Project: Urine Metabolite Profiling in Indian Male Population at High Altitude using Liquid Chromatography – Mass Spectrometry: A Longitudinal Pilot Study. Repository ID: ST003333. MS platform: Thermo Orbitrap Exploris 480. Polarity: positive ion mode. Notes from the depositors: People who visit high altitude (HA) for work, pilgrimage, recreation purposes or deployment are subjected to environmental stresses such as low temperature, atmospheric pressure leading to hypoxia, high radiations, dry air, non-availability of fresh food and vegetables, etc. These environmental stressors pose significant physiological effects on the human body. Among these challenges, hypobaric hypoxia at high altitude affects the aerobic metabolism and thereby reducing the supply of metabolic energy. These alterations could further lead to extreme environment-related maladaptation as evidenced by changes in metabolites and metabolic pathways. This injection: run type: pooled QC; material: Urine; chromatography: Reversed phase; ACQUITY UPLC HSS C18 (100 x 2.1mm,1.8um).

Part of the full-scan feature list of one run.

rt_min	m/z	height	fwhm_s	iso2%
5.07	306.1374	4.6e6	6	-
5.07	122.0271	4.6e6	5	-
5.07	428.1921	4.2e6	3	-
5.07	304.1218	4.0e6	15	-
5.07	249.1124	4.0e6	5	-
5.07	325.1262	3.9e6	4	-
5.07	457.1824	3.9e6	6	-
5.07	224.0920	3.5e6	4	-
5.07	207.1018	3.5e6	11	-
5.07	263.0952	3.4e6	5	-
5.07	251.0489	3.0e6	4	-
5.07	302.1238	2.8e6	5	-
5.07	319.1027	2.7e6	5	-
5.07	397.0711	2.4e6	8	-
5.07	255.1342	2.4e6	6	-
5.09	344.2072	1.7e7	6	-
5.09	159.1017	1.0e7	5	-
5.09	290.1966	9.6e6	5	-
5.09	357.1161	8.0e6	4	-
5.09	335.1341	7.8e6	5	-
5.09	332.1344	6.9e6	5	-
5.09	280.1910	6.1e6	5	-
5.09	456.2235	5.7e6	4	-
5.09	437.1773	5.6e6	6	-
5.09	400.1243	5.5e6	5	-
5.09	237.1237	4.8e6	4	-
5.09	308.1167	4.5e6	5	-
5.09	141.0911	4.4e6	6	-
5.09	396.1869	4.1e6	12	-
5.09	209.1174	4.0e6	9	-
5.09	151.0755	3.9e6	6	-
5.09	149.0598	3.6e6	5	-
5.09	352.1507	3.4e6	4	-
5.09	123.0806	2.6e6	7	-
5.09	253.1438	2.4e6	14	-
5.11	206.0848	1.5e7	5	-
5.11	188.0742	9.6e6	5	-
5.11	578.1874	7.9e6	4	-
5.11	202.0712	6.1e6	7	-
5.11	199.1443	6.0e6	5	-
